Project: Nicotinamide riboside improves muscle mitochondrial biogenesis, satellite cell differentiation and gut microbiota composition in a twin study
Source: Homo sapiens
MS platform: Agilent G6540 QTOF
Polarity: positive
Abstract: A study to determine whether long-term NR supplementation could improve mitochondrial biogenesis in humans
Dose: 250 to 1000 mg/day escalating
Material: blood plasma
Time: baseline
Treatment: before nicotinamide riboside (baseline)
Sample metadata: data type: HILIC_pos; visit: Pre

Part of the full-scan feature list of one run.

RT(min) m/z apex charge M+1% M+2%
12.02 628.503 7.3e2 - - -
12.02 163.130 3.8e2 - - -
12.03 150.076 7.8e2 - - -
12.03 172.170 5.6e2 - - -
12.03 496.340 5.3e2 - - -
12.03 227.213 4.7e2 - - -
12.03 156.138 4.2e2 - - -
12.04 114.065 8.7e2 - - -
12.04 216.195 5.7e2 - - -
12.04 153.101 5.4e2 - - -
12.04 372.344 5.3e2 - - -
12.04 244.262 5.0e2 - - -
12.04 311.186 4.7e2 - - -
12.05 138.100 5.6e2 - - -
12.05 572.465 4.4e2 - - -
12.06 440.384 5.1e2 - - -
12.06 140.125 4.6e2 - - -
12.06 563.465 3.8e2 - - -
12.07 198.187 6.0e2 - - -
12.07 115.086 5.5e2 - - -
12.08 223.217 6.0e2 - - -
12.08 125.071 5.9e2 - - -
12.08 572.452 5.2e2 - - -
12.08 245.197 4.8e2 - - -
12.09 290.283 5.7e2 - - -
12.09 272.186 5.7e2 - - -
12.09 347.317 5.1e2 - - -
12.09 659.514 5.1e2 - - -
12.10 277.199 7.5e2 - - -
12.11 224.130 6.3e2 - - -
12.11 163.131 4.8e2 - - -
12.11 116.070 4.6e2 - - -
12.11 306.278 4.0e2 - - -
12.12 157.170 7.6e2 - - -
12.12 176.144 6.8e2 - - -
12.12 230.175 6.3e2 - - -
12.12 251.153 6.0e2 - - -
12.12 300.200 5.6e2 - - -
12.12 226.121 4.8e2 - - -
12.13 280.237 5.7e2 - - -
12.13 210.161 4.7e2 - - -
12.13 198.159 4.7e2 - - -
12.13 208.171 4.3e2 - - -
12.14 272.224 4.8e2 - - -
12.15 213.142 7.1e2 - - -
12.15 141.102 6.7e2 - - -
12.15 508.542 4.5e2 - - -
12.16 172.097 6.3e2 - - -
12.16 294.209 5.3e2 - - -
12.17 133.084 6.0e2 - - -
12.17 89.060 5.2e2 - - -
12.17 288.252 4.6e2 - - -
12.17 542.426 4.5e2 - - -
12.17 349.291 4.3e2 - - -
12.17 311.185 4.3e2 - - -
12.17 703.544 4.2e2 - - -
12.18 319.284 5.8e2 - - -
12.18 294.252 4.9e2 - - -
12.18 680.514 3.8e2 - - -
12.19 256.264 6.2e2 - - -
12.19 228.230 5.1e2 - - -
12.20 334.308 7.6e2 - - -
12.20 396.354 5.2e2 - - -
12.20 645.497 5.1e2 - - -
12.20 174.127 4.3e2 - - -
12.20 208.134 4.1e2 - - -
12.20 238.189 3.9e2 - - -
12.21 452.356 4.5e2 - - -
12.21 107.070 4.4e2 - - -
12.21 659.510 4.4e2 - - -
12.21 165.112 4.4e2 - - -
12.21 222.113 4.1e2 - - -
12.22 484.404 5.9e2 - - -
12.22 251.184 5.2e2 - - -
12.22 169.089 4.6e2 - - -
12.22 300.227 4.4e2 - - -
12.22 346.129 3.9e2 - - -
12.22 96.043 3.8e2 - - -
12.23 251.155 5.9e2 - - -
12.23 300.200 5.3e2 - - -
12.23 198.183 4.2e2 - - -
12.24 198.159 6.1e2 - - -
12.24 349.295 4.4e2 - - -
12.25 128.107 5.2e2 - - -
12.25 167.117 5.1e2 - - -
12.25 426.367 3.8e2 - - -
12.26 354.337 6.4e2 - - -
12.26 364.306 6.3e2 - - -
12.26 226.121 4.9e2 - - -
12.26 732.545 4.5e2 - - -
12.27 408.332 5.0e2 - - -
12.27 265.264 4.4e2 - - -
12.27 110.060 4.3e2 - - -
12.28 156.114 7.3e2 - - -
12.28 440.382 5.4e2 - - -
12.28 200.202 5.2e2 - - -
12.29 392.288 6.6e2 - - -
12.29 156.138 5.6e2 - - -
12.29 267.226 4.7e2 - - -
12.29 388.257 3.9e2 - - -
12.30 262.252 7.6e2 - - -
12.30 197.126 6.0e2 - - -
12.30 272.228 4.6e2 - - -
12.30 235.132 4.5e2 - - -
12.31 279.163 6.3e2 - - -
12.31 128.109 5.3e2 - - -
12.31 170.126 5.1e2 - - -
12.31 211.169 4.6e2 - - -
12.31 466.370 3.7e2 - - -
12.32 369.350 4.4e2 - - -
12.33 172.133 6.8e2 - - -
12.33 149.023 4.1e2 - - -
12.33 437.371 3.8e2 - - -
12.34 243.208 8.1e2 - - -
12.34 334.306 7.9e2 - - -
12.34 343.295 5.0e2 - - -
12.34 514.417 4.6e2 - - -
12.34 394.315 4.2e2 - - -
12.35 209.163 6.8e2 - - -
12.35 243.210 6.1e2 - - -
12.36 169.086 6.0e2 - - -
12.36 572.462 5.9e2 - - -
12.36 209.200 3.8e2 - - -
12.37 245.193 8.3e2 - - -
12.37 454.372 5.6e2 - - -
12.37 224.132 5.0e2 - - -
12.37 145.076 4.5e2 - - -
12.37 267.232 4.1e2 - - -
12.38 372.347 6.6e2 - - -
12.38 251.156 6.0e2 - - -
12.38 366.320 3.9e2 - - -
12.39 161.070 4.3e2 - - -
12.40 283.176 5.5e2 - - -
12.40 258.214 4.1e2 - - -
12.41 262.254 6.5e2 - - -
12.41 182.135 6.1e2 - - -
12.42 337.141 4.2e2 - - -
12.42 125.070 4.1e2 - - -
12.43 350.289 6.8e2 - - -
12.43 172.169 4.9e2 - - -
12.43 422.351 4.4e2 - - -
12.44 382.379 4.9e2 - - -
12.44 708.500 4.6e2 - - -
12.45 224.178 3.7e2 - - -
